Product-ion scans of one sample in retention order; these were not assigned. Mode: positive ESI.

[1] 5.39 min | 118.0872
- tall (>25%): 118.061 118.088
- medium (5-25%): 118.110

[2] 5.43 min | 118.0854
- tall (>25%): 118.067 118.086
- medium (5-25%): 118.124

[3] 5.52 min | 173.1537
- tall (>25%): 173.155
- medium (5-25%): 89.058 103.074 115.100 117.093 128.106 131.929 137.126
- short (<5%): 153.128

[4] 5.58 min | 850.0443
- tall (>25%): 808.019 850.047
- medium (5-25%): 196.882 233.132 247.905 261.112 298.926 340.915 373.116 381.191 392.903 431.954 450.944 451.966 453.899 499.310 506.976 535.027 543.947 561.959 563.940 594.296 656.976 716.967 739.349 786.978 808.988 845.011

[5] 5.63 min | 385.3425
- tall (>25%): 385.346
- medium (5-25%): 95.063 102.058 129.100 130.087 147.106
- short (<5%): 84.056 84.081 95.084 103.078 110.069 185.181 211.138 224.059 272.169 294.825 315.195 339.196 361.951 363.004 367.336 368.351 383.291

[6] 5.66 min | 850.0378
- tall (>25%): 808.007 809.025
- medium (5-25%): 164.919 177.952 198.125 264.154 296.165 318.088 321.140 339.937 394.706 416.206 431.948 497.185 524.907 563.953 594.970 642.022 675.987 676.740 696.004 698.285 703.921 716.174 718.638 794.953 807.701 850.048

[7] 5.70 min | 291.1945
- tall (>25%): 161.105 211.218 233.157 249.186 250.188
- medium (5-25%): 131.075 188.917 189.159 191.111 202.129 234.158 242.247 250.984 251.082 255.183 255.217 267.979

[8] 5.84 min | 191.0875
- tall (>25%): 191.085
- medium (5-25%): 166.078

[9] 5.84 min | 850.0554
- tall (>25%): 326.203 500.194 525.783 676.992 695.980 808.011 850.063
- medium (5-25%): 167.108 182.998 197.116 230.100 248.906 280.804 299.926 322.838 356.926 412.923 523.969 530.141 563.978 577.062 614.301 730.133 758.685 807.770 807.919 809.001 847.274

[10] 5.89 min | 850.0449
- tall (>25%): 481.994 512.755 541.500 587.753 670.193 808.003
- medium (5-25%): 126.031 197.075 230.114 230.930 236.007 287.963 340.176 358.136 360.962 371.782 376.693 383.953 386.736 475.203 476.923 522.056 535.242 537.022 756.872 766.914 787.990 809.017

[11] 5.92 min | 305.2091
- tall (>25%): 305.206
- medium (5-25%): 107.066 157.019 176.072 207.894 212.238 300.873

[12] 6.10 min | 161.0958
- tall (>25%): 161.095
- medium (5-25%): 146.075

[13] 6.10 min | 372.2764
- tall (>25%): 130.051 131.054 148.058 169.160 282.974 355.279 372.280
- medium (5-25%): 82.073 98.961 245.226 269.997 319.112 331.005 335.310

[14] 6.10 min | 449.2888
- tall (>25%): 449.288
- medium (5-25%): 171.116 232.962 233.080 241.203 249.093 315.847 336.186 387.293
- short (<5%): 236.170 403.899

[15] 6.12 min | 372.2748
- tall (>25%): 130.049 148.061
- medium (5-25%): 84.041 97.103 102.056 111.114 125.093 233.077 326.027 353.273
- short (<5%): 253.060 267.920 274.261 282.736 316.806 354.258

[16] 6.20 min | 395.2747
- tall (>25%): 135.105 197.133 199.005 261.169 295.225 297.163 297.370 328.212 331.038 334.209 393.275

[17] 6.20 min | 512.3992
- tall (>25%): 103.098 255.225 312.290 313.280
- medium (5-25%): 91.060 135.086 164.931 211.151 231.914 245.116 256.229 271.071 289.159 290.086 312.236 315.189 345.074 359.135 395.305

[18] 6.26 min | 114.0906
- tall (>25%): 114.094
- medium (5-25%): 108.307

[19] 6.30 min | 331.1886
- tall (>25%): 111.087 120.958 121.101 207.124 252.988 269.029 275.121 287.205 297.210 329.194

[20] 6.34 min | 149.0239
- tall (>25%): 121.031 125.963 131.053

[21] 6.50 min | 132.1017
- tall (>25%): 132.100
- medium (5-25%): 86.087

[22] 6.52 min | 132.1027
- tall (>25%): 86.097 132.102

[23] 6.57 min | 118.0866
- tall (>25%): 118.089
- short (<5%): 90.509

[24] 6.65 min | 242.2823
- tall (>25%): 127.150 231.950 242.280
- medium (5-25%): 185.130

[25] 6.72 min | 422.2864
- tall (>25%): 422.292
- medium (5-25%): 107.965 197.128 222.890 233.174 233.195 321.164 321.226 341.989 420.321

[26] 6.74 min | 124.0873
- tall (>25%): 124.090
- medium (5-25%): 105.029

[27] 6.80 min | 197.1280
- tall (>25%): 197.124
- medium (5-25%): 99.062 124.049 161.124 169.134

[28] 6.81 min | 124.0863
- tall (>25%): 124.087
- short (<5%): 88.018

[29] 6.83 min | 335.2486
- tall (>25%): 95.087 231.099 239.141 249.234 294.144 317.210
- medium (5-25%): 209.811

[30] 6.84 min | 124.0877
- tall (>25%): 124.087
- medium (5-25%): 123.044 123.084 123.973 124.066

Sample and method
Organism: Staphylococcus epidermidis
Acquired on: maXis
Sample: extract: methanol; medium: Tryptic Soy Broth; material: bacterial culture supernatant extract; setting: healthy human skin isolate
Study: Staphylococcus healthy skin isolates
Repository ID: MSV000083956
